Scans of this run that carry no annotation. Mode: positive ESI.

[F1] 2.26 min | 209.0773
peak_mz: 207.106 105.035 199.051 190.121 149.034 191.137 191.181 105.070 122.109 194.058 127.123 190.102 193.137 149.063
Int.: 10000 8953 8257 8140 7907 7907 6280 5000 5000 4650 4535 4535 3255 3023

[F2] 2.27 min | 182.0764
peak_mz: 182.076 163.069 166.025 159.969 97.969 163.114 165.086 164.058 166.089 81.061 109.062 167.081 175.034 165.055
Int.: 10000 3541 2043 1907 1826 1798 1717 1471 1444 1417 1335 1254 1144 1063

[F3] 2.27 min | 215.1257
peak_mz: 215.124 181.080 142.126 199.152 137.038 191.059 163.059 160.081 157.089 187.064 197.123 111.083 172.161 170.091
Int.: 10000 1858 1404 1382 1123 1102 1037 994 929 929 886 864 864 734

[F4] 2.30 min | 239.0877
peak_mz: 239.090 163.078 194.075 205.006 117.096 85.100 181.034 234.075 121.063 221.093 129.068 172.071 202.123 221.124
Int.: 10000 6880 2969 2910 2727 2212 2181 1970 1758 1727 1637 1606 1576 1576

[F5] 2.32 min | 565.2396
peak_mz: 251.125 337.105 252.123 365.130 303.092 385.168 294.173 319.071 369.127 407.099 248.145 563.079 217.099 224.089
Int.: 10000 3015 1877 1626 1179 698 684 649 607 551 544 523 496 482

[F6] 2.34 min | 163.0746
peak_mz: 163.073 105.033 144.148 121.971 118.074 136.078
Int.: 10000 3699 1240 950 744 434

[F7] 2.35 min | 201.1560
peak_mz: 201.160 183.144 107.089 86.018 182.093 163.147 184.121 99.073 142.088 156.138 182.125 123.119 138.098 176.982
Int.: 10000 1584 1403 1320 1287 1139 1039 924 924 908 908 891 875 809

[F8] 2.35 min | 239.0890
peak_mz: 239.086 97.103 233.067 222.125 179.098 163.106 221.123 203.095 175.080 222.069 221.086 81.071 163.080 234.207
Int.: 10000 2137 1971 1781 1615 1520 1472 1354 1331 1283 1235 1212 1164 1164

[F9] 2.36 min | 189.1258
peak_mz: 189.129 162.092 101.009 145.045 153.088 170.079 155.125
Int.: 10000 1710 1658 1528 1399 1140 466

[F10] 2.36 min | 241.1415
peak_mz: 241.138 223.139 164.077 205.127 181.043 223.081 155.107 128.075 127.076 85.029 180.077 224.159 226.047 91.052
Int.: 10000 5689 2928 2643 2357 1904 1738 1595 1572 1548 1548 1452 1404 1381

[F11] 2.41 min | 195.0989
peak_mz: 195.098 107.031 177.071
Int.: 10000 2979 2021

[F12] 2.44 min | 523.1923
peak_mz: 337.097 365.129 338.106 321.935 190.086 241.119 266.140 351.135 281.154 285.029 246.926 351.165 359.142 309.040
Int.: 10000 1891 1700 1035 916 844 797 785 749 725 714 642 642 630

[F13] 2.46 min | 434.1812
peak_mz: 303.084 233.078 151.043 211.086 304.091 303.035 192.137 200.051 215.012 199.039 389.173 432.206 155.083 164.079
Int.: 10000 3481 1454 1250 1212 1161 1033 1008 956 944 893 854 842 829

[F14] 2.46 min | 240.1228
peak_mz: 163.072 99.038 126.051 203.062 95.079 105.037 222.127 189.080 223.195 105.061 151.105 223.139 123.077 221.168
Int.: 10000 6269 5122 4127 4029 3830 3631 3432 3333 3283 3182 3182 3134 3034

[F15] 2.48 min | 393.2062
peak_mz: 377.327 373.149 199.102 371.043 281.129 233.037 240.097 245.039 254.158 379.117 233.072 120.081 377.167 148.991
Int.: 10000 9548 8069 8069 7845 7729 7617 7617 7388 7160 7048 6936 6819 6367

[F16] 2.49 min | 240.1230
peak_mz: 240.119 163.077 163.043 105.037 221.079 177.129 216.018 149.082 236.970 119.081 108.079 222.141 161.052 198.141
Int.: 10000 2422 2230 1726 1631 1534 1511 1439 1415 1271 1223 1199 1175 1175

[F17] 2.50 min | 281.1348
peak_mz: 281.134 265.140 247.123 279.119 232.050 205.090 93.070 107.091 125.085 264.123 95.088 263.234 144.104 279.061
Int.: 10000 1683 644 604 516 496 476 449 443 423 403 389 382 382

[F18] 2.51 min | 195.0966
peak_mz: 195.096 148.082 83.043 133.079 176.073 177.060 166.090 120.079 120.113
Int.: 10000 3587 3097 2716 2663 2609 2010 978 598

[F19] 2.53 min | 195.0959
peak_mz: 195.100 105.070 148.075 105.029 149.097 168.099 140.102 135.015 150.062 151.026 130.127
Int.: 10000 4988 1829 1489 1377 1287 1151 970 948 925 429

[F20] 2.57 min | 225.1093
peak_mz: 225.107 189.129 205.083 109.062 209.126 105.006 123.072 127.063 95.047 179.098 127.115 181.125 190.135 123.112
Int.: 10000 1143 815 796 627 618 609 524 515 506 487 450 431 412

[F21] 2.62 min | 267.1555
peak_mz: 267.153 231.113 250.144 185.132 249.156 213.106 231.091 265.138 249.064 157.089 192.001 248.158 238.079 235.057
Int.: 10000 3777 1678 1664 1562 1549 1520 1245 1158 1085 1057 1042 984 955

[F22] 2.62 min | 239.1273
peak_mz: 163.075 223.120 105.036 193.123 165.068 105.006 149.059 220.133 123.043 195.103 109.103 119.089 181.047 221.197
Int.: 10000 5414 4007 3899 2960 2527 2419 2347 2202 2130 2094 2057 2057 2057

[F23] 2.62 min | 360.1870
peak_mz: 163.077 105.035 174.077 207.100 163.032 229.117 193.081 197.078 109.064 189.094 141.023 164.080 216.030 181.067
Int.: 10000 2898 2014 1884 1782 1782 1754 1565 1261 1261 1145 1145 1116 1072

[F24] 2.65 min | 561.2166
peak_mz: 387.131 231.058 249.064 388.139 337.100 213.042 389.134 365.129 385.165 233.079 428.125 283.147 559.181 336.117
Int.: 10000 3582 3284 2153 2148 1427 828 706 504 493 493 478 472 440

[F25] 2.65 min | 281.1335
peak_mz: 281.135 175.102 265.258 265.114 167.074 247.101 202.078 167.143 264.125 213.049 279.101 249.074 263.196 155.111
Int.: 10000 2488 1829 1796 1532 1499 1433 1318 1202 1186 1169 1153 1120 1104

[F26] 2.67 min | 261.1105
peak_mz: 261.107 227.148 259.142 250.036 251.095 146.047 227.174 160.970 228.167 148.034 220.000 193.087 215.053 244.126
Int.: 10000 958 842 716 695 632 621 547 526 516 495 484 484 484

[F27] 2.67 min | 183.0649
peak_mz: 159.967 95.085 166.157 85.063 121.099 141.965 141.947 105.023 123.079 95.045
Int.: 10000 5293 4901 4379 4379 3660 3006 2745 2287 719

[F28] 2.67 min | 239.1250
peak_mz: 239.123 163.076 105.033 179.097 107.089 117.093 215.065 224.111 99.044 222.120 221.160 95.049 148.069 221.123
Int.: 10000 6387 3062 1794 1742 1636 1636 1556 1531 1531 1425 1372 1372 1345

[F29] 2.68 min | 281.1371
peak_mz: 281.135 151.073 215.025 229.044 237.114 205.034 125.124 149.114 123.122 153.128 240.031 275.117 263.127 265.108
Int.: 10000 1785 1255 1237 1237 1166 1096 1042 1007 936 936 936 919 883

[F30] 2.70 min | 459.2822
peak_mz: 229.117 201.110 177.108 133.087 283.165 283.191 233.076 239.149 252.126 425.187 118.093 441.198 300.227 213.189
Int.: 10000 8739 8648 7929 7387 7387 7211 7211 6397 6307 6126 6126 6035 5859

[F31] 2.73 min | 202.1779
peak_mz: 143.108 184.129 183.135 137.101 143.066 184.103 144.076 143.002 183.099 137.932 185.137 111.076 167.112 144.095
Int.: 10000 5804 3266 1896 1604 1488 1458 1400 1400 1312 1283 1225 1225 1020

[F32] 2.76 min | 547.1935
peak_mz: 337.102 233.070 337.051 338.088 545.205 338.119 545.139 239.036 338.028 339.134 167.079 419.162 267.149 91.041
Int.: 10000 1550 1550 1412 1160 748 550 390 312 270 266 266 262 252

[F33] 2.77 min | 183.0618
peak_mz: 183.063 159.966 82.055 137.099 160.964 117.071 97.068 141.965 177.969 124.082 165.127 147.077 172.947 165.095
Int.: 10000 2427 947 840 814 733 693 693 653 627 480 453 453 333

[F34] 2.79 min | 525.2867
peak_mz: 525.289 181.049 281.135 337.107 219.096 199.060 283.118 219.056 267.158 185.085 283.147 265.136 209.114 159.040
Int.: 10000 1077 993 790 407 277 255 250 250 235 211 204 201 184

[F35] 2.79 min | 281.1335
peak_mz: 281.133 107.085 265.149 105.069 215.050 253.075 157.130 265.254 279.172 167.106 221.076 99.044 163.143 232.065
Int.: 10000 727 595 582 456 450 423 403 396 390 390 383 383 383

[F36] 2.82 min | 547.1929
peak_mz: 337.105 338.117 233.076 307.165 339.110 181.045 184.173 221.069 291.124 265.089 338.013 222.067 308.159 233.103
Int.: 10000 1968 1538 403 372 360 348 348 333 321 321 278 278 274

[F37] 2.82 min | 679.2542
peak_mz: 365.136 337.102 366.137 338.107 367.142 339.133 339.149 367.175 245.129 223.058 250.107 249.114 339.181 289.173
Int.: 10000 5259 3296 1073 609 446 430 342 261 246 246 236 230 224

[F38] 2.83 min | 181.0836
peak_mz: 181.081 105.032 149.099 95.031 96.084 123.082 139.961 123.064 157.008 159.970 165.089 105.016 178.993 163.066
Int.: 10000 1798 1528 1364 1240 1240 1240 1074 1053 950 889 847 599 517

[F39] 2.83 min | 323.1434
peak_mz: 323.147 150.071 283.265 321.111 122.003 152.115 187.139 177.144 286.086 321.141 320.979 321.242 211.129 165.083
Int.: 10000 999 928 892 856 856 809 797 725 714 690 642 618 606

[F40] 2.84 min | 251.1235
peak_mz: 251.126 117.090 137.137 159.072 190.089 99.885 249.111 183.872 232.147 234.090 201.091 119.942 234.141 158.065
Int.: 10000 779 603 603 529 501 492 473 464 454 436 427 371 362

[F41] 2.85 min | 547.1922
peak_mz: 337.104 338.108 177.111 133.085 233.069 365.124 303.119 283.156 371.216 178.124 164.079 337.007 400.103 545.209
Int.: 10000 1560 831 557 551 509 376 366 328 267 251 251 251 251

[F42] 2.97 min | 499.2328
peak_mz: 337.103 267.156 338.112 185.115 181.037 182.056 318.217 325.091 337.026 446.218 257.136 184.068 497.202 109.070
Int.: 10000 2788 1932 755 636 523 523 523 511 482 428 422 422 404

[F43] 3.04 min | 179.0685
peak_mz: 179.067 163.133 147.045 119.051 133.066 161.072 123.045 105.021 136.018 146.037 148.850 105.060
Int.: 10000 2007 1223 1107 796 761 657 554 554 461 311 161

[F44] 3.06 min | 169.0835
peak_mz: 169.082 151.082 150.129 110.110 111.005 95.088 151.070 106.035 151.007 126.037 152.111
Int.: 10000 1561 1534 1428 1349 1323 1270 979 952 820 450

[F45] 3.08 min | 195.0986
peak_mz: 195.096 150.094 168.088 176.148 95.039 171.098 101.054 81.065 99.043 150.071 167.084 120.081 166.109 133.104
Int.: 10000 4229 3342 2961 2178 2025 1747 1671 1544 1393 1292 1266 1266 1240

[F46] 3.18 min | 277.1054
peak_mz: 277.104 275.088 275.179 97.072 95.088 88.034 207.065 213.105 190.971 125.095 114.053 169.118 255.124 151.151
Int.: 10000 2445 2250 1760 1736 1541 1541 1541 1516 1418 1370 1370 1370 1345

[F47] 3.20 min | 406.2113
peak_mz: 233.079 339.226 152.111 224.129 209.134 249.050 194.090 191.119 167.057 188.108 178.093 180.063 245.083 180.082
Int.: 10000 6337 5348 4533 4359 4244 4185 3952 3837 3837 3604 3604 3546 3430

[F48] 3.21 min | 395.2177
peak_mz: 233.077 393.176 224.121 185.100 133.083 89.054 264.030 222.116 333.176 223.087 225.109 253.121 178.058 377.176
Int.: 10000 7128 6336 5344 5000 4208 4058 3910 3860 3564 3366 3168 3118 3068

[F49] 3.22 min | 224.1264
peak_mz: 224.124 209.121 165.085 105.065 133.066 135.004 191.036 215.020 217.072 200.980 207.143 119.088 143.999 207.101
Int.: 10000 901 858 829 701 687 687 658 615 587 587 558 544 544

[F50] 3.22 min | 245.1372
peak_mz: 245.134 227.131 198.185 111.109 184.140 124.089 121.094 201.199 155.104 163.101 227.057 130.086 193.117 230.114
Int.: 10000 5322 4863 3425 3242 2477 2446 2233 1713 1652 1652 1591 1467 1437

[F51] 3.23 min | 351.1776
peak_mz: 351.178 349.158 333.200 178.996 189.119 236.107 349.195 206.162 246.079 252.129 349.218 179.080 297.190 291.129
Int.: 10000 4585 1637 1296 1296 1050 1023 928 900 900 887 873 846 832

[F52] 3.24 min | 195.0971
peak_mz: 195.093 150.099 167.113 149.082 149.100 149.031 179.089 154.997
Int.: 10000 3262 2225 2073 1494 1342 1219 549

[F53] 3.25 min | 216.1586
peak_mz: 198.143 100.073 199.139 143.142 199.045 137.135 101.062 171.132 213.087 127.106 197.127 109.101 187.136 197.162
Int.: 10000 8639 5306 4011 4011 3887 3455 3271 3147 3023 2901 2469 2222 2222

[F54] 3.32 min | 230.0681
peak_mz: 105.035 215.018 160.974 195.139 185.110 166.130 211.136 214.167 100.079 163.023 212.088 106.033 101.053 117.008
Int.: 10000 5273 3127 3074 2998 2920 2170 1990 1886 1731 1499 1447 1421 1395

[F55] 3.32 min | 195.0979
peak_mz: 195.099 176.102 95.079 167.110 81.034 123.108 159.085 126.060 121.036 107.082 187.996 105.010
Int.: 10000 1010 950 784 713 701 665 618 606 570 404 178

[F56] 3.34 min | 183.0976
peak_mz: 183.097 107.082 100.067 141.954 178.994 86.091 95.054 165.084 109.103 179.113 161.088 131.963 110.060
Int.: 10000 741 679 647 595 584 553 522 501 501 470 303 177

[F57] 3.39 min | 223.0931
peak_mz: 223.090 165.088 121.062 164.102 97.102 159.964 195.117 205.117 177.162 185.052 181.063 204.170 138.093 183.069
Int.: 10000 1597 1437 1198 1078 1078 1018 1018 998 958 778 759 739 679

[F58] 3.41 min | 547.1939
peak_mz: 337.104 338.103 233.079 339.106
Int.: 10000 1982 1360 335

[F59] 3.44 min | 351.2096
peak_mz: 351.213 235.098 349.181 349.153 349.216 333.195 235.076 286.174 305.238 316.198 236.096 173.138 293.171 329.889
Int.: 10000 1512 1042 777 695 571 565 483 483 477 471 435 435 435

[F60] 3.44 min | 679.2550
peak_mz: 365.134 337.104 366.132 351.211 366.086 338.119 365.195 337.046 367.144 405.188 235.132 467.196 255.113 338.043
Int.: 10000 6636 1500 552 552 536 421 361 341 262 259 243 230 227

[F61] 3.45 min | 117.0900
peak_mz: 117.090 116.067 117.049 117.367
Int.: 10000 717 601 139

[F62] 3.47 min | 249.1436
peak_mz: 249.140 231.111 215.015 137.096 231.065 109.105 135.043 199.030 190.131 177.049 222.091 216.031 225.029
Int.: 10000 278 266 230 214 202 202 175 163 147 131 95 91

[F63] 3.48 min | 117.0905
peak_mz: 117.089 83.054
Int.: 10000 612

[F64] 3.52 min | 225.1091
peak_mz: 225.108 209.144 207.127 208.134 99.008 207.096 137.087 179.095 107.089 127.076 111.120 111.054 151.080 179.114
Int.: 10000 481 477 477 422 388 342 338 329 329 316 308 308 304

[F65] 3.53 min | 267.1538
peak_mz: 267.155 249.141 249.181 163.111 114.129 219.127 237.115 251.184 147.094 201.977 209.145 149.064 250.148 250.211
Int.: 10000 765 735 669 632 520 520 520 505 505 483 461 461 461

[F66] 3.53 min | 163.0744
peak_mz: 163.073 105.033 107.066 107.042 125.102 131.052
Int.: 10000 3032 1353 1127 963 349

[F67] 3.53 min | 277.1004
peak_mz: 259.132 233.148 162.087 168.082 177.085 183.145 237.022 259.166 275.214 261.103 251.168 267.032 169.103 107.084
Int.: 10000 8956 8359 8359 8359 7763 7464 7464 7464 7315 7166 7166 7017 6566

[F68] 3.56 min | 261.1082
peak_mz: 261.106 215.130 244.105 225.145 230.161 192.096 259.235 197.099 259.198 131.090 197.078 227.163 161.132 130.079
Int.: 10000 873 582 479 479 466 421 414 407 401 375 375 369 356

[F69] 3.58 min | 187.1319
peak_mz: 187.131 168.106 181.124 151.075 119.003 163.115 98.027 168.062 145.094 164.122
Int.: 10000 8812 5676 4056 3892 3838 2866 2162 1027 757

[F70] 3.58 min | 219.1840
peak_mz: 219.184 105.066 197.014 105.036 160.975 125.094 192.075 76.973 203.074 216.113 105.013 160.993 183.107 203.152
Int.: 10000 2303 914 879 867 701 653 641 641 641 606 582 534 475

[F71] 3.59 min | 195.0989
peak_mz: 195.097 126.061 80.062 132.087 109.103 179.106 114.054 191.064 85.061 167.143 150.070 168.004
Int.: 10000 1201 1042 1013 897 811 781 695 622 507 391 275

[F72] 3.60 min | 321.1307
peak_mz: 321.132 319.152 199.172 206.121 171.130 194.040 319.204 145.084 123.060 155.060 304.161 288.095 123.046 154.052
Int.: 10000 2778 2288 2255 2222 2190 2091 2026 1896 1896 1896 1830 1699 1699

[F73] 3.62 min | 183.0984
peak_mz: 183.101 159.970 149.092 165.091 95.086 121.098 123.122 166.076 147.107 167.103 79.056 179.128 93.077 168.106
Int.: 10000 7529 4429 4067 2952 2289 2198 2048 1898 1807 1476 1416 1355 1355

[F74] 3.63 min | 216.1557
peak_mz: 135.080 105.034 179.151 163.110 170.157 214.151 181.075 197.164 175.037
Int.: 10000 9879 8573 5714 5714 3809 3334 2977 2263

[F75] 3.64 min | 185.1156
peak_mz: 149.096 85.035 167.109 121.091 181.036 167.073 163.127 169.103 164.110 167.137
Int.: 10000 8518 7216 6693 4521 4347 3911 3652 3478 3043

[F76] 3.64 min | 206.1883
peak_mz: 206.190 165.111 125.985 121.104 185.052 190.128 105.030 167.057 107.083 149.089 146.069
Int.: 10000 4448 2241 2107 2040 1873 1740 1639 1505 1472 602

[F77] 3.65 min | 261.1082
peak_mz: 261.105 213.181 245.160 229.064 204.135 200.103 244.172 178.988 215.014 201.094 109.100 220.131 247.071 259.218
Int.: 10000 875 824 811 659 621 621 608 520 494 482 456 444 431

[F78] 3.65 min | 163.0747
peak_mz: 163.073 105.033 105.002 146.036 146.052 106.039 107.047
Int.: 10000 2646 1102 744 715 629 615

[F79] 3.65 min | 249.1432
peak_mz: 179.063 209.037 125.062 105.041 122.100 247.082 209.098 180.052 129.018 232.076 204.144 227.066
Int.: 10000 9605 9067 8672 8672 7336 6802 6538 6403 6403 4134 2534

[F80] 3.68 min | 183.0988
peak_mz: 141.958 167.110 119.081 106.037 140.082 93.072 164.111 122.069 170.041 140.941 141.941 160.965 107.086 99.041
Int.: 10000 6635 6091 5911 5365 5272 3999 3909 3819 3455 3455 3455 3365 3183

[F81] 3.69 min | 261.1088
peak_mz: 261.106 225.156 259.202 243.166 259.221 126.118 90.052 142.123 166.992 141.130 112.043 144.110 189.164 200.135
Int.: 10000 1257 1074 1043 920 726 675 593 583 552 542 542 501 491

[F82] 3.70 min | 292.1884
peak_mz: 292.185 178.080 290.213 132.077 105.075 149.094 123.084 149.056 105.064 209.042 219.087 233.081 274.181 254.006
Int.: 10000 6812 2053 2003 1368 1353 1285 1219 1152 1102 1069 1052 1018 1002

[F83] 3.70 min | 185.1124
peak_mz: 167.104 163.014 163.108 83.090 181.130 166.098 167.148 169.077 117.059 181.934 149.000 150.054
Int.: 10000 6831 6831 6634 6634 5943 5943 5348 4457 4060 3665 1090

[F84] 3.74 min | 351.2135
peak_mz: 351.212 349.158 333.163 315.159 199.091 349.081 333.202 122.069 211.142 314.176 182.081 147.045 211.091 203.098
Int.: 10000 1040 366 220 202 191 188 184 184 179 175 170 168 166

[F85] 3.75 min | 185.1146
peak_mz: 169.130 163.112 112.020 153.054 105.074 181.128 148.987 85.022 144.132 164.104 125.068
Int.: 10000 9305 7560 7209 6280 6280 6046 5699 5582 5582 4535

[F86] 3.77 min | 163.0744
peak_mz: 163.073 105.031 105.008 89.051 159.019
Int.: 10000 5693 1500 1000 1000

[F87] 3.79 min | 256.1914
peak_mz: 256.195 238.178 195.176 85.103 190.957 210.153 143.079 185.145 123.120 195.133 237.094 105.038 195.195 238.049
Int.: 10000 4331 2715 2406 2166 2166 2130 2096 2062 2028 1924 1890 1821 1753

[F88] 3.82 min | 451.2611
peak_mz: 451.264 449.245 261.108 449.207 251.132 233.076 239.119 214.125 449.349 331.213 163.059 242.109 105.037 432.200
Int.: 10000 7490 7134 4236 1904 1832 1743 1566 1494 1477 1388 1388 1370 1317

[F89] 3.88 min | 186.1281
peak_mz: 163.111 180.019 125.068 169.090 140.113 113.030 167.100 131.082 99.061 141.088
Int.: 10000 4792 4583 4167 4097 3750 3542 3057 2917 2639

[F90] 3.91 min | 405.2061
peak_mz: 387.200 269.138 385.225 403.221 227.130 217.151 233.074 389.198 403.156 403.268 189.102 245.150 217.104 388.203
Int.: 10000 6218 6097 5773 5121 5083 4593 3782 3578 3375 3333 3333 3292 3292

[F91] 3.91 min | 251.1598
peak_mz: 251.156 140.142 132.106 234.163 249.111 212.131 191.095 123.069 167.080 247.082 175.074 151.065 235.107 181.080
Int.: 10000 1584 1240 1221 1126 992 897 820 820 820 801 782 687 668

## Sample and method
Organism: Homo sapiens
Mass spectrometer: maXis
Clinical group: deceased
Method: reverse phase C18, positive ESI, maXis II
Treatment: decomposition of donor body outdoors
Material: skin swab
Extract: 80% methanol
Project: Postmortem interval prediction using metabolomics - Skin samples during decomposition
